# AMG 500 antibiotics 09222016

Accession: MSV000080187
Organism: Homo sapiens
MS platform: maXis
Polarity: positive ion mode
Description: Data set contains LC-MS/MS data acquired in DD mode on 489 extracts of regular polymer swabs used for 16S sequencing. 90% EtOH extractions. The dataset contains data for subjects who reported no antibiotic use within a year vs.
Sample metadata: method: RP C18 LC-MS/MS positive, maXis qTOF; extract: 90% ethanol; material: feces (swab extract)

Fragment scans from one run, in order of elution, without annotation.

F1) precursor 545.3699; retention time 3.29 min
116.0731 34; 133.0880 56; 142.9413 57; 145.1055 37; 147.1171 52; 157.0963 38; 158.0944 77; 175.1206 102; 217.1059 34; 233.1588 44; 307.1327 34; 354.2393 47; 363.2246 34; 390.1320 36; 542.2565 57; 542.3147 41; 543.2718 83; 545.3712 1000

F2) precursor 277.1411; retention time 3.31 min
95.0873 94; 133.1039 80; 144.0744 70; 164.0808 70; 181.0833 104; 187.1117 82; 207.1450 75; 213.9249 73; 216.1636 111; 232.1108 114; 233.1419 80; 235.1305 73; 236.0737 80; 239.1794 131; 245.1171 65; 256.1327 92; 259.1563 73; 277.1436 1000

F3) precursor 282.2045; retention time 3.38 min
81.0720 307; 93.0725 219; 95.0500 333; 110.0703 1000; 113.0905 316; 117.0722 360; 123.0778 351; 123.1251 281; 124.0868 395; 125.0952 272; 146.0706 351; 167.9988 316; 173.0782 404; 177.1298 272; 185.0282 298; 215.1391 246; 222.1184 298; 234.1849 228

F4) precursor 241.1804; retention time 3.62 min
81.0727 172; 93.0715 60; 123.1176 145; 130.0688 129; 159.0690 1000; 160.0797 59; 166.0688 68; 167.0756 107; 168.0814 106; 172.0765 453; 183.0697 89; 184.0768 559; 185.0840 138; 197.0495 45; 222.1008 50; 238.9083 57

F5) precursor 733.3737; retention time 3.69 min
93.0742 64; 126.0228 222; 143.0874 64; 147.1184 113; 161.1342 84; 170.1071 67; 175.1175 94; 215.1785 76; 229.1625 67; 234.0738 82; 248.0958 67; 252.0862 571; 260.1680 185; 261.1676 175; 339.2667 173; 464.2882 1000; 465.2846 336; 466.2850 205

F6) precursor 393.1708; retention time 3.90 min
107.0502 1000; 126.0231 45; 245.1211 41; 287.1280 274; 288.1331 55; 393.1700 143

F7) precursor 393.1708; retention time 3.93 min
83.0539 46; 87.0305 49; 105.0449 82; 107.0511 1000; 108.0536 227; 120.0557 45; 124.0789 51; 173.0845 53; 185.1374 80; 197.1242 46; 207.0869 58; 245.1204 122; 280.8004 47; 287.1284 268; 327.2572 56; 391.2050 88; 391.2895 51; 393.1730 159

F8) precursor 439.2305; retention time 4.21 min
93.0713 74; 95.0883 95; 121.1032 49; 135.1179 51; 199.1707 74; 216.0637 47; 268.2618 92; 299.2581 742; 300.2644 124; 317.2102 40; 319.1921 95; 377.2288 122; 378.2323 50; 379.2140 378; 380.2144 36; 419.3394 34; 437.2550 565; 439.2306 1000

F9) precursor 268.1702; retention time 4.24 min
109.1005 76; 130.0685 55; 145.0542 79; 159.0729 181; 166.0660 49; 167.0732 68; 168.0804 81; 183.0669 78; 184.0767 232; 196.0795 180; 197.0826 60; 200.1057 62; 210.0925 587; 211.0972 172; 212.1055 54; 224.1028 102; 228.2350 46; 268.1706 1000

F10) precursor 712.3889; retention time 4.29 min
109.0997 47; 126.0237 198; 133.1028 80; 147.1194 47; 159.1168 75; 161.1363 60; 175.1461 59; 177.1274 57; 185.0935 59; 201.1632 116; 208.0644 129; 211.0872 204; 212.0887 61; 215.1810 74; 339.2696 140; 464.2845 1000; 465.2858 290; 466.2854 77

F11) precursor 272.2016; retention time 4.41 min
81.0715 10; 95.0872 21; 130.0678 20; 151.1499 10; 158.0612 15; 159.0692 162; 160.0724 30; 168.0798 7; 172.0769 157; 173.0818 16; 184.0769 86; 185.0815 46; 186.0882 11; 254.2480 20; 270.1859 79; 272.2015 1000

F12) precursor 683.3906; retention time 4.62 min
133.1024 59; 149.1347 47; 158.0829 52; 161.1329 68; 201.1646 79; 211.1490 55; 215.1840 51; 229.1593 48; 234.0770 101; 252.0875 563; 253.0914 54; 321.2537 65; 339.2691 178; 414.3009 1000; 415.3065 268; 665.3799 77; 681.3087 55; 681.3580 47

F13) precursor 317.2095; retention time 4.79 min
88.0743 60; 99.0463 65; 99.0847 97; 178.0194 52; 225.1243 60; 234.1887 78; 238.2556 58; 239.0668 56; 254.2512 52; 273.0291 60; 280.2656 97; 281.2704 64; 288.2468 71; 295.0937 65; 297.2626 62; 298.2926 65; 315.2281 172; 317.2067 1000

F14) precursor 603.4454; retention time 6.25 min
149.1324 7; 170.0741 5; 171.1168 6; 185.0962 9; 215.1810 7; 283.2649 21; 309.2572 20; 337.2537 10; 355.2626 48; 356.2678 16; 363.1630 5; 373.2735 14; 543.3901 10; 601.3932 108; 603.4456 1000

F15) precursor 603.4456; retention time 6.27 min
185.0989 12; 199.1486 6; 215.1828 7; 283.2632 21; 309.2598 18; 310.2611 7; 337.2564 9; 355.2641 60; 356.2662 14; 363.1650 12; 373.2714 6; 543.3844 6; 601.3939 136; 603.4453 1000

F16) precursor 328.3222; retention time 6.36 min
81.0714 57; 85.1033 60; 93.0661 35; 95.0840 56; 97.1025 84; 124.1221 24; 126.0485 24; 146.0967 28; 151.1550 33; 163.1478 24; 177.1235 42; 249.2591 23; 267.2638 38; 268.2996 39; 310.3080 182; 311.3012 144; 326.2931 28; 328.3202 1000

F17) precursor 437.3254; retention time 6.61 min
79.9043 10; 81.0735 17; 97.0997 10; 98.9870 117; 109.1028 19; 110.0371 11; 132.0856 13; 135.1168 10; 147.1171 14; 150.0616 10; 155.0639 10; 187.1466 11; 226.1129 10; 310.2611 10; 319.2234 10; 377.2983 14; 435.3048 17; 437.3241 1000

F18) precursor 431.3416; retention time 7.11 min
95.0890 58; 98.9825 128; 149.1021 86; 150.0693 83; 151.0763 262; 152.0471 58; 165.0904 79; 166.0523 139; 166.0909 71; 177.0945 106; 205.1184 79; 217.1914 94; 247.2256 62; 283.2459 75; 297.1685 64; 311.2957 1000; 414.3498 73; 429.3408 111

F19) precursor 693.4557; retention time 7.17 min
89.0619 123; 123.1191 68; 311.2970 224; 325.3123 679; 326.3137 65; 355.2558 89; 453.3689 76; 511.4281 62; 513.3903 123; 513.4280 65; 514.3846 93; 552.5339 59; 573.4091 82; 574.4207 71; 633.4312 57; 690.4618 67; 691.4765 155; 693.4544 1000

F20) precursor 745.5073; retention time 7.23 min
87.0450 18; 89.0614 11; 109.1032 7; 117.0882 6; 133.0876 14; 177.1143 10; 311.2974 108; 312.2981 52; 313.3018 17; 383.3622 7; 603.5449 19; 725.5400 13; 741.5410 23; 742.5155 39; 742.5691 40; 743.5236 13; 743.5638 15; 745.5066 1000

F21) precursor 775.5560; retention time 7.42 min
81.0717 7; 89.0620 6; 131.0883 5; 133.0871 6; 145.1015 5; 283.2638 6; 339.3285 56; 340.3300 60; 341.3356 7; 463.2517 16; 539.4074 7; 597.4448 6; 599.4312 10; 719.4764 6; 771.6038 8; 772.6038 11; 773.5418 11; 775.5547 1000

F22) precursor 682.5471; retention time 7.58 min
89.0596 50; 177.1127 50; 339.3267 1000; 340.3320 204; 341.3323 44; 538.5199 118; 665.5220 57; 682.5417 128

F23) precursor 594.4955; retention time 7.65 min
311.2954 64; 339.3268 1000; 340.3285 227; 577.4664 47

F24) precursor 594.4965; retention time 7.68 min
311.2969 69; 339.3271 1000; 340.3290 242; 341.3360 65; 577.4631 65

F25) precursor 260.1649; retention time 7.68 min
135.1180 127; 147.0707 139; 175.0658 500; 176.0780 119; 185.1131 115; 186.0967 148; 188.0679 213; 198.1577 49; 204.9733 61; 230.2470 111; 260.1685 1000

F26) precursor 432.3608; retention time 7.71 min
98.9855 1000; 116.9937 57; 152.0842 106; 164.0831 91; 167.0706 50; 189.0916 70; 191.1076 296; 192.1093 69; 432.3593 130

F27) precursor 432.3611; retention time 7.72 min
98.9859 1000; 116.9939 122; 151.0774 79; 152.0816 72; 163.1146 47; 164.0849 119; 167.0704 51; 189.0918 58; 191.1079 447; 192.1102 64; 203.1102 41; 414.3447 44; 432.3612 137

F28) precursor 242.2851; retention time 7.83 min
86.0702 188; 109.1059 183; 125.0549 139; 242.2842 1000

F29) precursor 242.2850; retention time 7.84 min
95.0847 923; 141.0721 1000

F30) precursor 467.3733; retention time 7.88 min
95.0850 59; 101.0989 36; 108.0470 39; 118.0698 30; 123.1164 27; 153.0914 42; 160.1077 39; 165.1266 32; 201.1645 25; 210.9878 27; 221.1061 27; 268.3031 32; 317.2097 26; 351.4020 33; 366.3160 29; 419.3809 31; 465.4111 26; 467.3719 1000

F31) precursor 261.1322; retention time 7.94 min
146.0634 670; 174.0546 310; 174.7948 320; 174.9021 200; 175.0667 900; 176.0652 280; 186.0968 360; 188.0687 280; 229.1512 280; 261.1323 1000

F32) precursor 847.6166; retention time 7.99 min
95.0886 14; 98.9837 15; 117.0932 12; 264.2738 15; 282.2769 13; 311.3001 12; 367.3603 64; 368.3630 61; 369.3702 11; 409.3489 14; 666.6417 11; 684.6564 34; 685.6611 25; 843.6566 31; 844.6699 19; 845.5975 20; 845.6769 10; 847.6133 1000

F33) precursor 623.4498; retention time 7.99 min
93.0712 68; 95.0889 52; 109.1046 54; 119.0847 55; 136.0541 52; 136.1140 52; 139.1020 55; 142.0803 56; 180.1143 68; 189.2395 62; 264.2670 59; 285.2726 54; 309.2865 94; 313.3100 51; 445.4082 51; 483.2852 56; 621.4294 113; 623.4567 1000

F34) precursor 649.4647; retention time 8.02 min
79.0557 16; 85.1036 17; 97.1023 15; 98.9824 21; 105.0341 13; 157.1200 16; 200.0931 13; 217.1692 14; 229.0285 15; 264.3010 15; 309.2831 31; 310.2773 35; 313.2739 15; 355.2938 14; 367.1473 14; 647.2664 14; 647.4537 39; 649.4655 1000

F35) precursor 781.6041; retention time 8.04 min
89.0613 107; 133.0865 138; 177.1140 41; 367.3594 1000; 368.3626 271

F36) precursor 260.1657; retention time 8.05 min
140.0085 57; 146.0590 91; 175.0631 348; 176.0656 102; 213.9468 80; 260.1628 1000

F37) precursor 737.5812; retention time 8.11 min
81.0718 40; 89.0618 54; 133.0874 60; 299.0632 56; 367.3582 1000; 368.3612 262; 369.3603 48; 737.5839 151

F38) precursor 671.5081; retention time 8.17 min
121.1018 8; 165.0902 8; 283.2665 8; 308.3307 6; 311.3053 8; 326.2645 7; 331.1775 15; 367.3558 14; 368.3643 14; 369.3658 12; 376.2601 6; 437.3020 6; 632.5900 6; 651.5305 6; 651.6032 6; 668.6238 11; 669.4904 66; 671.5084 1000

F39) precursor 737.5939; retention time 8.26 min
89.0603 14; 165.0898 16; 169.1258 20; 261.2047 12; 267.1482 12; 283.1943 12; 283.2602 35; 311.2892 25; 349.1855 12; 367.3590 19; 439.4267 12; 535.7639 12; 733.6449 13; 734.4229 17; 734.5243 16; 734.5795 24; 735.4598 18; 737.5912 1000

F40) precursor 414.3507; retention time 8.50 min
83.0853 41; 85.1030 51; 97.1021 80; 111.1187 38; 122.0734 50; 149.0991 55; 150.0674 115; 151.0765 775; 152.0769 70; 173.0976 70; 177.0946 92; 189.0927 52; 191.1090 192; 395.3886 49; 412.3362 69; 412.3734 71; 412.4144 444; 414.3500 1000

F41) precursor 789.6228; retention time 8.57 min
117.0957 21; 175.1370 22; 184.0809 15; 219.1750 38; 233.1489 15; 248.1757 15; 283.2638 22; 285.2930 14; 297.2547 23; 297.2713 26; 309.2824 54; 310.2855 36; 311.2928 32; 312.3026 16; 507.3785 27; 618.5615 14; 786.5720 19; 789.6228 1000

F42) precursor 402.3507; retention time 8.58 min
81.0677 21; 109.0662 22; 121.0645 34; 122.0702 25; 123.0460 30; 136.0530 151; 137.0614 476; 138.0685 123; 149.0606 34; 150.0693 65; 162.0687 28; 163.0779 28; 177.0907 255; 178.0963 27; 191.1055 24; 400.3726 22; 402.3507 1000

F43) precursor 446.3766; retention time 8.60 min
139.0780 73; 161.0596 90; 164.0841 138; 165.0909 403; 173.0960 68; 175.0753 210; 176.0846 142; 177.0892 168; 179.0720 125; 188.0858 121; 189.0915 180; 190.0944 69; 203.1098 237; 204.1141 207; 217.1241 180; 428.3672 1000; 429.3690 190; 446.3779 239

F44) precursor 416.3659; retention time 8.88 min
122.0738 32; 123.0815 45; 150.0688 85; 151.0762 562; 152.0805 74; 177.0924 46; 191.1076 112; 205.1217 25; 416.3657 1000

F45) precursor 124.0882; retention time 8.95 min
95.0832 121; 107.0622 146; 124.0895 1000

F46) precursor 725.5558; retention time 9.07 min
83.0883 31; 93.0679 27; 109.1017 59; 165.0896 25; 167.0736 30; 227.1973 27; 254.1128 21; 283.2618 44; 309.0954 26; 309.2798 430; 310.2795 81; 311.2961 235; 312.2958 77; 409.2772 21; 429.3766 26; 722.5855 43; 723.4993 24; 725.5539 1000

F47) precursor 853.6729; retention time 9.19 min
147.1182 10; 231.2125 7; 276.1526 8; 282.0545 7; 283.2661 24; 284.2695 19; 311.2970 39; 312.2960 15; 313.2879 8; 340.3080 6; 547.4969 8; 637.0969 6; 849.5886 8; 849.6951 17; 850.6320 10; 850.7178 11; 851.5533 7; 853.6746 1000

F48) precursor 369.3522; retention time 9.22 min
81.0701 164; 83.0867 83; 93.0715 79; 95.0870 153; 109.1025 153; 119.0864 108; 121.1020 164; 123.1174 141; 133.1025 202; 135.1172 200; 147.1180 504; 149.1339 121; 161.1332 358; 175.1480 114; 215.1799 83; 217.1961 78; 259.2468 91; 369.3516 1000

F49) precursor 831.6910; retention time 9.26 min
283.2630 1000; 284.2654 197; 311.2945 946; 312.2988 154

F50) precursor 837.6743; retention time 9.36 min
101.0701 10; 134.0870 10; 144.0446 14; 217.1965 13; 255.2289 22; 283.2671 73; 284.2701 35; 310.2500 17; 311.2956 100; 312.3015 56; 474.3148 11; 556.4285 12; 766.5785 11; 795.0396 11; 821.6239 12; 833.6193 12; 835.6437 23; 837.6801 1000

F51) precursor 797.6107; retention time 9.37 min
89.0646 13; 255.2343 11; 256.2383 21; 267.2853 10; 283.2640 70; 284.2664 19; 291.2018 11; 349.2759 10; 417.3437 10; 442.3501 10; 542.3866 13; 569.3888 11; 793.5065 11; 793.6401 18; 794.4921 14; 794.6097 13; 795.5427 11; 797.6112 1000

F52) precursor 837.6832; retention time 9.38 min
81.0720 14; 109.1067 14; 255.2343 23; 256.2299 12; 281.2040 11; 281.2563 12; 283.2632 68; 284.2660 17; 311.2951 20; 312.3015 45; 349.7387 12; 553.4166 18; 834.5510 15; 834.7073 11; 835.5867 23; 835.7595 15; 836.0489 16; 837.6774 1000

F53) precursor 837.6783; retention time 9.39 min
95.0611 12; 95.0876 15; 161.1309 9; 228.1464 9; 255.1518 9; 255.2317 35; 269.2325 10; 283.2655 112; 284.2656 21; 311.2953 22; 312.2997 28; 396.9590 9; 483.3137 9; 553.4108 19; 739.0560 12; 834.7216 11; 835.5860 13; 837.6818 1000

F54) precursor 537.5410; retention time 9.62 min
254.2452 53; 256.2722 42; 264.2774 52; 281.2979 431; 282.2799 1000; 283.2863 198; 299.3104 433; 300.3100 55; 537.5389 472

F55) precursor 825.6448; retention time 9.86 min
283.2662 22; 284.2670 24; 311.2962 7; 569.4064 8; 821.6937 17; 822.7186 9; 823.6030 6; 823.6818 6; 825.6465 1000

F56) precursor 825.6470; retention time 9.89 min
283.2643 34; 284.2664 18; 285.2664 6; 311.2979 13; 569.4070 6; 821.6865 10; 822.6808 7; 822.7183 7; 823.6569 6; 825.6478 1000

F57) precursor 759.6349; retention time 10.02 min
184.0751 53; 255.2337 168; 283.2638 1000; 284.2672 164; 311.2966 176

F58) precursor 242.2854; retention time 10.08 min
128.1087 122; 130.0648 148; 223.9762 87; 242.2876 1000

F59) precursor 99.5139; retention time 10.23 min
87.0071 52; 88.0062 200; 96.0108 93; 97.0113 1000; 98.0079 91

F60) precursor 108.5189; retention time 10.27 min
86.0067 355; 86.0986 241; 87.0066 1000; 88.0050 167; 89.0018 167; 96.0114 512; 97.0122 172; 98.0109 256; 98.1282 192; 100.0281 128; 105.0139 232; 106.0167 374

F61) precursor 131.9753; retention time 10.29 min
80.9938 241; 92.9505 371; 97.0114 707; 106.0157 586; 109.0212 302; 112.0260 302; 113.9638 474; 115.8597 241; 116.9771 267; 120.9640 526; 121.0919 302; 121.9711 491; 123.0795 345; 131.9776 1000

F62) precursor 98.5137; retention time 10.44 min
84.9503 124; 86.0097 343; 87.0061 750; 95.0124 171; 96.0108 1000; 96.0938 56

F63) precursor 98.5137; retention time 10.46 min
86.0071 166; 87.0054 1000; 87.1065 170; 90.9482 212; 96.0091 799

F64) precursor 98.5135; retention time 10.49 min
86.0074 276; 87.0057 1000; 88.0258 100; 88.9529 69; 90.9493 49; 95.0102 96; 96.0094 441

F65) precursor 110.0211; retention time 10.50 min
78.0012 108; 86.0084 252; 86.9467 122; 87.0056 808; 95.0138 98; 96.0110 1000; 98.9340 49; 98.9472 63; 99.9301 98; 105.0155 129; 106.8798 73

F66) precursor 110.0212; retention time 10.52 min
86.0091 183; 87.0061 1000; 87.1236 92; 90.9510 144; 95.0148 267; 96.0121 531; 98.0172 228; 101.0210 131; 105.0149 183

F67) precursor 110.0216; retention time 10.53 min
78.0010 118; 81.0363 116; 86.0077 240; 87.0058 695; 87.0463 45; 87.0871 126; 95.0135 134; 96.0109 1000; 107.0193 103; 110.0221 66

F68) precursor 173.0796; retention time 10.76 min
89.9398 111; 107.9485 86; 118.9068 104; 125.9587 111; 126.9595 118; 130.9675 782; 131.9571 125; 135.9458 89; 140.9535 157; 141.0052 61; 143.9761 71; 148.9780 1000; 149.9445 86; 149.9814 175; 150.0172 300; 154.1231 121; 154.9464 104; 155.9523 93

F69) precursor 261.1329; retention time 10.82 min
116.0053 97; 149.9548 112; 177.8700 93; 207.0565 160; 214.9323 89; 216.9762 63; 220.9375 71; 222.9068 123; 226.9007 52; 229.0513 175; 245.0965 119; 254.9455 86; 261.1343 1000

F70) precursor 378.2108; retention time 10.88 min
94.9253 199; 108.9602 144; 146.9765 299; 178.0085 144; 183.0160 170; 189.0218 144; 198.9022 136; 238.9370 151; 246.8632 140; 252.0851 218; 332.1537 188; 333.1749 428; 335.1604 284; 337.1858 273; 351.1624 162; 353.1778 410; 355.1898 1000; 357.8573 140

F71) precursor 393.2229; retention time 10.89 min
105.0818 199; 165.0374 181; 196.0521 177; 203.0433 163; 219.8804 235; 236.0520 167; 269.0835 244; 297.8305 177; 324.8973 199; 329.1798 222; 337.1628 172; 343.8111 177; 347.1915 1000; 348.7029 195; 351.8565 163; 365.1953 502; 371.1679 226; 393.2269 177

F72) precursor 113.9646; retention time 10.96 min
90.9496 1000; 108.9580 173; 113.9629 530

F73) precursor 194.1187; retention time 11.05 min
89.0636 275; 97.0086 122; 107.0479 118; 116.9004 57; 125.9665 130; 131.9747 115; 133.0894 115; 135.0459 546; 147.9919 137; 168.9247 103; 168.9798 145; 170.9158 137; 188.9322 99; 194.1160 1000

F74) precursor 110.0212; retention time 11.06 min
78.0021 380; 86.0105 254; 87.0066 1000; 90.9497 86; 95.0136 469; 96.0125 545; 105.0153 154
